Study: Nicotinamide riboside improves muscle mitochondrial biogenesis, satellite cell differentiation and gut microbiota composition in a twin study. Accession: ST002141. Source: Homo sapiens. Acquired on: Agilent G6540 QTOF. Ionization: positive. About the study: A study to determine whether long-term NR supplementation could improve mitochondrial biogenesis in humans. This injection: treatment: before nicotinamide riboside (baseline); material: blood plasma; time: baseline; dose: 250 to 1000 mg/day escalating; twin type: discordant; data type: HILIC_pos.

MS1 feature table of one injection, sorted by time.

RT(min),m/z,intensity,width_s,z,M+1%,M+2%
10.63,168.123,1.9e3,30,1,20,-
10.63,309.229,7.5e2,9,-,-,-
10.63,279.159,6.3e2,9,-,-,-
10.63,182.137,5.6e2,8,-,-,-
10.63,322.285,5.2e2,16,-,-,-
10.63,129.102,4.2e2,16,-,-,-
10.63,358.367,3.9e2,9,-,-,-
10.64,237.170,1.4e3,27,-,-,-
10.64,295.210,9.9e2,6,-,-,-
10.64,251.187,9.9e2,6,-,-,-
10.64,209.137,9.2e2,22,-,-,-
10.64,256.175,8.6e2,9,-,-,-
10.64,281.196,7.1e2,18,-,-,-
10.64,150.113,6.7e2,13,-,-,-
10.64,209.104,5.8e2,4,-,-,-
10.64,135.043,4.3e2,4,-,-,-
10.64,111.091,3.9e2,3,-,-,-
10.65,111.055,7.0e2,5,-,-,-
10.65,155.082,4.9e2,12,-,-,-
10.65,227.174,4.8e2,9,-,-,-
10.66,152.118,1.1e3,23,-,-,-
10.67,179.128,9.2e2,5,-,-,-
10.67,193.108,3.8e2,13,-,-,-
10.68,199.128,4.8e2,7,-,-,-
10.68,239.081,4.4e2,12,-,-,-
10.69,196.125,7.9e2,9,-,-,-
10.69,780.635,7.7e2,5,-,-,-
10.69,229.199,7.1e2,5,-,-,-
10.69,152.100,4.4e2,11,-,-,-
10.69,563.468,3.9e2,4,-,-,-
10.69,395.169,3.8e2,5,-,-,-
10.70,708.509,2.0e3,5,1,39,-
10.70,707.491,8.2e2,4,-,-,-
10.70,377.323,4.5e2,6,-,-,-
10.70,378.323,4.3e2,2,-,-,-
10.70,284.205,4.2e2,6,-,-,-
10.70,240.145,3.9e2,5,-,-,-
10.71,565.566,2.1e3,6,1,55,17
10.71,794.653,4.9e2,5,-,-,-
10.71,694.498,4.6e2,5,-,-,-
